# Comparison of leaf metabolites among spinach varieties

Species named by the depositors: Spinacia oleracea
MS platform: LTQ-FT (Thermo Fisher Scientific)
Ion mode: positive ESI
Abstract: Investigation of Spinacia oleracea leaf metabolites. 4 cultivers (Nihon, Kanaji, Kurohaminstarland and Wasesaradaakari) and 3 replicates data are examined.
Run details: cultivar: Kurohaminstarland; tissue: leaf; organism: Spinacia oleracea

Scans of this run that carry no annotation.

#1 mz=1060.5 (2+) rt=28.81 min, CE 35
{768.1, 583}
{860.9, 708}
{965.2, 381}
{986.1, 486}
{988.2, 918}
{1029.8, 938}
{1033.2, 617}
{1043.1, 817}
{1044.1, 785}
{1123.2, 692}
{1157.8, 1000}
{1160.5, 520}
{1164.8, 468}
{1174.6, 544}
{1184.3, 381}
{1363.7, 898}
{1385.5, 540}
{1592.5, 464}

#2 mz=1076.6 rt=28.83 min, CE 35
{527.1, 86}
{749.3, 111}
{785.1, 147}
{829.8, 90}
{863.7, 301}
{976.3, 127}
{1009.8, 109}
{1024.7, 639}
{1025.8, 98}
{1039.3, 442}
{1040.9, 122}
{1047.2, 1000}
{1058.4, 492}

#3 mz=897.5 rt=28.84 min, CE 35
{528.2, 136}
{575.7, 258}
{619.2, 248}
{649.6, 161}
{670.3, 88}
{721.1, 132}
{740.5, 410}
{759.9, 138}
{777.2, 247}
{833.6, 1000}
{835.5, 325}
{851.4, 371}
{861.6, 89}
{865.3, 121}
{868.9, 577}
{876.9, 381}
{878.3, 565}
{879.2, 119}

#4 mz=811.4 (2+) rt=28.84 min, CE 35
{666.2, 109}
{680.3, 413}
{681.0, 127}
{722.8, 82}
{728.4, 44}
{736.9, 1000}
{738.0, 42}
{788.4, 210}
{793.8, 42}
{1066.5, 57}
{1164.4, 52}
{1165.5, 152}
{1166.5, 45}
{1222.5, 69}

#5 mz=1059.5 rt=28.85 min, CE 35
{730.7, 238}
{750.9, 173}
{807.7, 489}
{821.3, 396}
{870.0, 232}
{907.0, 162}
{939.3, 179}
{945.4, 418}
{980.4, 200}
{1011.4, 145}
{1034.1, 529}
{1035.0, 288}
{1036.7, 314}
{1041.2, 686}
{1042.1, 1000}
{1042.9, 412}
{1043.9, 505}
{1044.5, 686}

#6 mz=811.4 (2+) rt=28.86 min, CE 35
{308.2, 49}
{666.2, 200}
{680.2, 606}
{680.9, 201}
{723.0, 172}
{728.1, 106}
{736.7, 1000}
{737.4, 327}
{788.6, 206}
{793.6, 111}
{802.2, 58}
{1066.5, 93}
{1164.6, 95}
{1165.5, 176}
{1166.5, 72}
{1222.6, 74}

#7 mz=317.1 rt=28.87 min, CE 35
{153.2, 124}
{165.2, 49}
{302.0, 1000}
{303.0, 106}

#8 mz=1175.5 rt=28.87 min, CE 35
{897.5, 251}
{1081.2, 342}
{1139.8, 1000}

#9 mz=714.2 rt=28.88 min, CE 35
{289.1, 122}
{359.5, 86}
{360.2, 108}
{396.3, 172}
{473.0, 82}
{561.3, 100}
{611.8, 87}
{634.6, 89}
{643.6, 171}
{652.4, 100}
{678.4, 179}
{685.2, 279}
{690.9, 149}
{691.6, 135}
{695.4, 218}
{697.0, 1000}
{698.0, 128}
{699.7, 150}

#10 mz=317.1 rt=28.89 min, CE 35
{153.1, 139}
{165.2, 45}
{302.1, 1000}
{303.1, 101}

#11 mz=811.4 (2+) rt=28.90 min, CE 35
{666.3, 157}
{680.2, 392}
{681.1, 110}
{722.7, 119}
{728.1, 62}
{736.9, 1000}
{788.3, 133}
{789.0, 71}
{793.6, 84}
{1066.4, 62}
{1164.6, 73}
{1165.5, 161}
{1166.5, 41}
{1222.5, 75}

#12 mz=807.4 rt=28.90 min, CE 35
{243.3, 354}
{269.2, 164}
{280.7, 501}
{307.0, 177}
{373.3, 169}
{437.5, 489}
{439.4, 187}
{627.0, 524}
{670.5, 337}
{695.2, 1000}
{702.2, 370}
{729.3, 297}
{742.9, 196}
{756.9, 197}
{761.5, 226}
{780.5, 315}
{782.4, 292}
{789.5, 265}

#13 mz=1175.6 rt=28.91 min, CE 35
{653.3, 371}
{829.9, 977}
{981.2, 457}
{1081.2, 547}
{1094.7, 287}
{1149.5, 1000}
{1158.8, 806}

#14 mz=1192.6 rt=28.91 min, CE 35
{356.3, 255}
{503.7, 274}
{749.2, 121}
{773.6, 269}
{923.6, 344}
{941.6, 722}
{954.5, 365}
{1029.7, 396}
{1069.8, 859}
{1141.2, 1000}
{1154.1, 485}

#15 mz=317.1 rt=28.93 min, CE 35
{153.2, 109}
{165.2, 51}
{302.1, 1000}
{303.1, 101}

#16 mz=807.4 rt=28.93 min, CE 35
{305.3, 364}
{307.2, 357}
{391.7, 370}
{421.0, 645}
{425.2, 425}
{435.3, 357}
{437.1, 367}
{453.3, 378}
{665.3, 652}
{692.9, 437}
{736.2, 1000}
{738.2, 520}
{742.7, 455}
{757.3, 395}
{761.1, 538}
{772.4, 496}
{789.2, 812}
{797.8, 402}

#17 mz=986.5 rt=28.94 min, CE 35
{321.3, 106}
{389.4, 112}
{395.6, 78}
{407.6, 304}
{425.6, 48}
{435.5, 694}
{453.3, 1000}
{463.1, 147}
{470.9, 286}
{567.3, 147}
{614.6, 67}
{713.2, 115}
{725.4, 97}
{730.5, 152}
{743.3, 854}
{761.0, 180}
{887.3, 140}
{967.5, 385}

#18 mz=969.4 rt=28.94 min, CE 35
{685.7, 300}
{807.4, 212}
{845.5, 754}
{926.5, 293}
{935.5, 1000}
{951.4, 870}

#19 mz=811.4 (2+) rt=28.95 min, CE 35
{666.2, 129}
{680.2, 445}
{680.9, 127}
{722.9, 196}
{727.8, 41}
{736.9, 1000}
{788.2, 40}
{788.8, 192}
{793.6, 96}
{1065.4, 41}
{1066.4, 76}
{1164.6, 74}
{1165.5, 150}
{1166.5, 51}
{1222.5, 84}

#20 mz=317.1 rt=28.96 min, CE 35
{153.1, 129}
{165.2, 54}
{302.1, 1000}
{303.1, 87}

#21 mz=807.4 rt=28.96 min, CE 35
{281.5, 377}
{364.7, 382}
{391.5, 373}
{435.4, 674}
{437.2, 693}
{539.2, 292}
{591.5, 380}
{597.5, 518}
{679.4, 279}
{699.4, 633}
{742.9, 388}
{743.7, 303}
{761.0, 1000}
{783.6, 408}
{786.7, 455}
{789.3, 315}
{790.2, 336}
{794.2, 492}

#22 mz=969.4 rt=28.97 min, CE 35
{548.5, 142}
{781.5, 41}
{784.4, 452}
{892.2, 1000}
{911.4, 229}
{941.3, 115}
{943.1, 123}
{959.0, 150}

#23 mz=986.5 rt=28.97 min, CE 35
{323.1, 117}
{372.2, 217}
{381.7, 248}
{395.5, 108}
{407.3, 346}
{425.4, 356}
{435.5, 756}
{453.3, 1000}
{584.7, 93}
{743.4, 383}
{753.4, 307}
{761.0, 516}
{761.6, 189}
{789.5, 94}
{816.6, 237}
{836.2, 207}
{920.1, 261}
{969.6, 207}

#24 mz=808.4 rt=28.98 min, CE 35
{436.3, 224}
{454.4, 208}
{642.4, 218}
{677.6, 243}
{680.7, 337}
{696.2, 250}
{715.6, 236}
{717.4, 206}
{728.6, 566}
{744.4, 265}
{760.4, 293}
{763.3, 199}
{767.5, 205}
{777.0, 572}
{780.4, 1000}
{789.0, 248}
{790.6, 583}
{793.3, 734}

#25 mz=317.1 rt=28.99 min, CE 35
{153.1, 140}
{165.1, 45}
{302.1, 1000}
{303.1, 77}

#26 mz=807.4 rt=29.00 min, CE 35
{391.4, 436}
{409.7, 245}
{435.3, 243}
{664.7, 772}
{714.1, 683}
{731.2, 364}
{743.3, 1000}
{758.4, 364}
{760.9, 667}
{761.6, 719}
{763.1, 241}
{767.8, 909}
{771.0, 248}
{786.8, 277}
{789.2, 862}
{792.6, 468}
{795.9, 356}
{796.6, 281}

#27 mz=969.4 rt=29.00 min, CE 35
{397.5, 75}
{431.3, 45}
{645.3, 65}
{672.0, 523}
{680.1, 161}
{732.9, 313}
{753.3, 160}
{819.5, 279}
{831.3, 71}
{895.3, 345}
{897.2, 888}
{925.1, 420}
{938.0, 634}
{949.2, 1000}
{951.2, 55}
{952.6, 105}
{953.9, 669}

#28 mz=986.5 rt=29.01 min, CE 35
{323.4, 83}
{378.2, 102}
{379.5, 153}
{381.3, 79}
{407.4, 190}
{425.3, 215}
{435.2, 196}
{453.3, 1000}
{588.9, 64}
{641.4, 84}
{649.3, 122}
{667.0, 74}
{695.3, 68}
{743.4, 243}
{788.9, 155}
{832.6, 166}
{891.5, 74}
{971.0, 213}

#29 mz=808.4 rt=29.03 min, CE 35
{437.4, 143}
{438.6, 159}
{552.1, 155}
{602.1, 200}
{628.9, 143}
{685.3, 406}
{713.7, 138}
{742.0, 139}
{744.2, 292}
{759.8, 1000}
{760.5, 205}
{762.4, 309}
{767.8, 140}
{776.0, 385}
{780.4, 553}
{790.4, 430}
{791.4, 391}
{793.0, 150}

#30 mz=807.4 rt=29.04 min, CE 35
{329.1, 242}
{435.3, 1000}
{437.3, 498}
{453.4, 712}
{471.1, 387}
{509.1, 204}
{641.6, 170}
{644.5, 232}
{685.1, 507}
{687.5, 645}
{689.1, 281}
{701.0, 291}
{743.2, 651}
{761.5, 175}
{763.6, 260}
{788.6, 379}
{790.4, 448}
{795.0, 498}

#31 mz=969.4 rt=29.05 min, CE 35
{610.0, 389}
{645.2, 243}
{685.2, 77}
{695.3, 56}
{790.7, 193}
{807.5, 72}
{810.4, 256}
{829.0, 250}
{848.4, 185}
{857.1, 169}
{891.9, 731}
{930.2, 1000}
{944.9, 800}

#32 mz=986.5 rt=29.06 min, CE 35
{327.4, 54}
{381.4, 124}
{389.3, 57}
{407.3, 1000}
{435.5, 488}
{453.4, 572}
{471.3, 209}
{695.4, 106}
{743.2, 511}
{789.5, 65}
{806.8, 92}
{824.7, 246}
{829.9, 71}
{836.4, 173}
{874.5, 237}
{927.9, 346}
{951.3, 100}

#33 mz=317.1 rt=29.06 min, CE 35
{153.1, 146}
{165.2, 56}
{302.0, 1000}
{303.1, 81}

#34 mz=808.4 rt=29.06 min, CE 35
{449.4, 246}
{663.4, 225}
{676.3, 232}
{680.5, 302}
{681.1, 215}
{685.5, 282}
{742.3, 440}
{743.6, 204}
{754.4, 246}
{759.7, 530}
{760.5, 208}
{767.1, 270}
{772.2, 398}
{773.0, 197}
{780.3, 885}
{791.1, 1000}
{793.9, 224}
{795.5, 252}

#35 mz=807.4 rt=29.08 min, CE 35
{344.1, 161}
{409.5, 190}
{435.3, 220}
{601.4, 153}
{610.8, 135}
{625.3, 208}
{631.3, 290}
{656.2, 170}
{669.4, 195}
{685.4, 231}
{713.2, 155}
{731.2, 124}
{738.0, 1000}
{756.7, 176}
{761.4, 202}
{775.3, 656}
{787.8, 723}
{789.3, 890}

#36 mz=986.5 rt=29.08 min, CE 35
{381.5, 172}
{395.2, 85}
{407.4, 418}
{425.4, 738}
{435.3, 796}
{443.1, 85}
{453.2, 1000}
{471.0, 300}
{619.0, 124}
{679.4, 87}
{743.2, 144}
{753.4, 97}
{759.3, 96}
{761.1, 423}
{789.5, 194}
{824.1, 140}
{935.6, 167}
{968.4, 96}

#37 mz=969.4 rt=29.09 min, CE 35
{346.1, 172}
{436.1, 76}
{502.3, 196}
{673.5, 218}
{681.7, 91}
{694.5, 126}
{736.5, 281}
{807.2, 68}
{885.8, 1000}
{897.5, 388}
{926.9, 293}
{950.3, 169}
{951.3, 76}
{953.2, 826}

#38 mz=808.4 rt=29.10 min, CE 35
{387.6, 132}
{396.3, 145}
{563.4, 156}
{629.0, 216}
{680.3, 215}
{685.7, 341}
{697.0, 253}
{698.5, 283}
{759.9, 1000}
{762.4, 196}
{764.4, 360}
{767.4, 274}
{779.9, 302}
{780.6, 911}
{790.3, 371}
{791.4, 368}
{792.0, 248}
{793.1, 188}

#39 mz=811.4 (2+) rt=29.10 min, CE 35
{666.1, 134}
{666.9, 46}
{680.3, 503}
{722.8, 125}
{727.9, 55}
{736.9, 1000}
{788.4, 184}
{793.5, 66}
{1066.5, 57}
{1164.5, 67}
{1165.5, 125}
{1222.5, 71}

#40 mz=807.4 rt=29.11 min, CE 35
{295.3, 293}
{316.3, 124}
{391.5, 130}
{437.2, 368}
{474.3, 156}
{516.3, 255}
{548.0, 412}
{627.4, 299}
{631.4, 163}
{726.7, 124}
{731.0, 152}
{737.0, 346}
{738.5, 556}
{743.1, 359}
{746.6, 396}
{761.1, 434}
{770.8, 242}
{789.3, 1000}

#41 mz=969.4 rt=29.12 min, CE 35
{356.2, 80}
{430.4, 51}
{641.9, 329}
{645.7, 206}
{891.5, 141}
{892.6, 376}
{903.0, 271}
{925.8, 374}
{930.6, 1000}
{938.0, 398}
{939.4, 229}

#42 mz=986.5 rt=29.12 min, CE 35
{352.9, 224}
{389.6, 149}
{407.1, 240}
{409.6, 73}
{419.5, 235}
{425.3, 211}
{435.5, 452}
{452.1, 108}
{453.1, 1000}
{547.4, 168}
{623.2, 251}
{701.6, 156}
{743.3, 220}
{761.1, 173}
{771.6, 197}
{821.9, 212}
{824.0, 407}
{873.9, 507}

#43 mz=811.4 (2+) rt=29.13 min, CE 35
{666.4, 221}
{680.2, 573}
{681.0, 188}
{722.8, 144}
{723.5, 62}
{728.5, 52}
{736.7, 1000}
{737.4, 367}
{788.3, 172}
{789.0, 84}
{793.6, 139}
{995.5, 41}
{1065.4, 50}
{1066.4, 76}
{1164.4, 90}
{1165.5, 196}
{1166.5, 88}
{1222.5, 106}

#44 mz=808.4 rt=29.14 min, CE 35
{453.8, 111}
{549.2, 131}
{583.4, 111}
{619.9, 136}
{680.5, 142}
{691.1, 126}
{741.9, 179}
{746.0, 100}
{750.0, 100}
{759.7, 1000}
{760.4, 220}
{762.3, 146}
{767.8, 113}
{780.4, 750}
{788.1, 131}
{791.5, 288}
{793.4, 147}
{794.3, 319}

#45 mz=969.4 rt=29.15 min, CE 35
{580.8, 166}
{625.4, 258}
{725.5, 114}
{730.6, 116}
{803.4, 63}
{820.6, 1000}
{855.7, 151}
{888.5, 441}
{914.9, 300}
{916.6, 560}
{921.3, 125}
{934.2, 124}
{935.2, 71}
{947.1, 146}
{949.7, 102}

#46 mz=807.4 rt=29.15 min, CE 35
{247.3, 153}
{277.2, 121}
{312.9, 104}
{437.1, 166}
{471.2, 170}
{477.5, 223}
{610.0, 135}
{622.3, 157}
{627.2, 153}
{652.1, 142}
{652.8, 136}
{673.9, 102}
{714.1, 153}
{742.6, 503}
{775.1, 388}
{784.7, 139}
{789.2, 828}
{792.5, 1000}

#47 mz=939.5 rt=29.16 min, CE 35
{582.9, 179}
{614.3, 300}
{684.4, 258}
{753.2, 1000}
{807.1, 284}
{874.7, 894}

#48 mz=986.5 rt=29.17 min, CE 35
{397.2, 218}
{407.6, 220}
{417.6, 148}
{425.5, 1000}
{453.0, 878}
{471.1, 513}
{512.1, 238}
{634.5, 180}
{677.4, 517}
{718.6, 246}
{743.2, 531}
{760.3, 434}
{789.2, 692}
{806.9, 265}
{824.6, 309}
{829.8, 293}
{874.3, 314}
{904.0, 615}

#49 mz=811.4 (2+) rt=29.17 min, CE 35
{666.3, 176}
{680.3, 703}
{681.4, 45}
{722.7, 157}
{727.8, 41}
{736.8, 1000}
{737.5, 351}
{788.4, 189}
{789.0, 63}
{793.7, 120}
{1065.5, 41}
{1066.5, 67}
{1164.5, 112}
{1165.5, 176}
{1166.6, 51}
{1222.5, 95}
{1223.7, 46}

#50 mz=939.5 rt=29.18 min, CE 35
{401.0, 676}
{623.4, 476}
{680.2, 508}
{687.0, 480}
{802.1, 1000}
{851.3, 326}
{876.7, 141}

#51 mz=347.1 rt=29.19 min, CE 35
{332.0, 1000}

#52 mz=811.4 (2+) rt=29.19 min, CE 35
{666.1, 139}
{666.9, 46}
{679.9, 250}
{680.5, 405}
{722.7, 118}
{723.4, 42}
{728.0, 53}
{736.7, 1000}
{737.4, 246}
{787.9, 61}
{788.5, 150}
{793.2, 58}
{1065.4, 45}
{1066.4, 74}
{1164.5, 120}
{1165.5, 195}
{1221.6, 42}
{1222.4, 75}

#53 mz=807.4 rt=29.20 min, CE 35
{297.3, 483}
{435.6, 821}
{437.1, 769}
{453.3, 863}
{475.8, 278}
{549.5, 337}
{558.7, 347}
{631.0, 353}
{644.2, 287}
{695.2, 479}
{749.6, 254}
{760.6, 612}
{763.3, 322}
{765.9, 869}
{775.3, 357}
{776.0, 303}
{778.7, 253}
{787.2, 1000}

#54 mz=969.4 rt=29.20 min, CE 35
{571.2, 240}
{657.4, 200}
{667.4, 149}
{719.6, 232}
{731.8, 1000}
{748.8, 83}
{801.2, 711}
{826.4, 211}
{829.8, 454}
{921.8, 58}
{925.4, 311}
{926.4, 322}

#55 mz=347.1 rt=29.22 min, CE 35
{332.0, 1000}

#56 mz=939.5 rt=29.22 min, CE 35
{777.8, 432}
{805.8, 1000}
{852.2, 487}
{894.0, 386}

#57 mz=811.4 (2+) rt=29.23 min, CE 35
{666.2, 112}
{667.0, 41}
{680.2, 468}
{681.0, 137}
{722.8, 99}
{728.0, 50}
{736.9, 1000}
{737.9, 53}
{788.2, 128}
{793.5, 105}
{995.5, 52}
{1066.6, 44}
{1164.5, 71}
{1165.5, 133}
{1166.4, 58}
{1222.5, 50}

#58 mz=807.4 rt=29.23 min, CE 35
{245.3, 141}
{313.6, 254}
{317.6, 197}
{390.7, 191}
{437.5, 153}
{451.1, 645}
{461.4, 501}
{569.3, 335}
{685.2, 404}
{692.0, 1000}
{704.9, 191}
{729.5, 249}
{731.2, 124}
{761.2, 427}
{763.6, 345}
{766.4, 678}
{789.3, 691}
{795.9, 238}

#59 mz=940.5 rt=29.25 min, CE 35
{621.2, 542}
{669.3, 1000}
{702.6, 150}
{746.3, 557}
{776.7, 659}
{836.7, 176}
{890.4, 111}

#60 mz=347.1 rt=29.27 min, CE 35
{332.0, 1000}

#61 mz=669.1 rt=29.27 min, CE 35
{269.1, 49}
{323.0, 112}
{347.1, 1000}

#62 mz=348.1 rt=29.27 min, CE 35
{332.1, 124}
{333.1, 1000}

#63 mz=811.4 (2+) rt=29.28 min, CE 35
{666.3, 110}
{680.2, 417}
{681.0, 123}
{722.7, 100}
{728.0, 64}
{736.9, 1000}
{788.3, 154}
{789.0, 55}
{793.6, 78}
{1065.4, 44}
{1066.4, 59}
{1164.5, 65}
{1165.5, 137}
{1166.6, 51}
{1222.5, 85}

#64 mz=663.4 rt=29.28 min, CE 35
{328.2, 205}
{330.2, 179}
{405.4, 480}
{413.4, 548}
{448.3, 314}
{450.1, 240}
{475.4, 339}
{508.2, 392}
{526.4, 198}
{532.1, 406}
{543.2, 256}
{551.2, 179}
{556.0, 370}
{597.4, 305}
{607.5, 463}
{631.3, 453}
{635.5, 174}
{645.2, 1000}

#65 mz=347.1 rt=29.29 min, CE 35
{332.1, 1000}

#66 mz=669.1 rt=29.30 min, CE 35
{269.0, 54}
{323.1, 118}
{331.0, 43}
{347.1, 1000}

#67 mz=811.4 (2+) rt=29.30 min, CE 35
{666.2, 151}
{667.0, 52}
{680.2, 539}
{681.0, 148}
{722.9, 155}
{728.0, 101}
{736.7, 1000}
{737.5, 308}
{788.5, 211}
{793.6, 114}
{801.9, 46}
{1065.4, 41}
{1066.4, 61}
{1164.6, 75}
{1165.5, 248}
{1166.4, 65}
{1222.5, 107}
{1223.6, 42}

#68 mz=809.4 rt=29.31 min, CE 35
{396.1, 166}
{542.4, 118}
{552.2, 97}
{596.4, 141}
{628.2, 153}
{680.1, 274}
{713.7, 104}
{773.6, 98}
{776.1, 205}
{780.3, 1000}
{781.5, 558}
{783.6, 296}
{785.7, 101}
{787.6, 97}
{790.5, 433}
{791.4, 400}
{795.7, 382}
{797.4, 120}

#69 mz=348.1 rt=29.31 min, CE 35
{332.3, 150}
{333.1, 1000}

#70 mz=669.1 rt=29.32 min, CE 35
{269.2, 42}
{323.0, 109}
{347.1, 1000}

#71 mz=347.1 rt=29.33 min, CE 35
{332.1, 1000}

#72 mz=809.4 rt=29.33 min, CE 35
{628.2, 130}
{673.4, 160}
{678.8, 130}
{680.3, 328}
{681.3, 123}
{685.5, 149}
{697.7, 181}
{716.7, 185}
{721.5, 116}
{758.5, 292}
{760.9, 164}
{764.5, 226}
{765.5, 154}
{780.4, 1000}
{781.4, 483}
{790.4, 379}
{791.3, 561}
{792.3, 201}

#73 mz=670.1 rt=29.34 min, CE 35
{269.1, 58}
{323.0, 121}
{324.2, 119}
{331.0, 47}
{332.0, 71}
{347.1, 1000}
{348.1, 928}

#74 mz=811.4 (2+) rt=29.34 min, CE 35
{666.2, 137}
{666.9, 43}
{680.2, 528}
{681.0, 198}
{722.8, 148}
{723.4, 41}
{728.0, 54}
{736.7, 1000}
{737.4, 333}
{788.5, 261}
{793.6, 84}
{1065.5, 48}
{1066.5, 71}
{1164.5, 93}
{1165.5, 205}
{1166.5, 65}
{1221.6, 50}
{1222.5, 84}
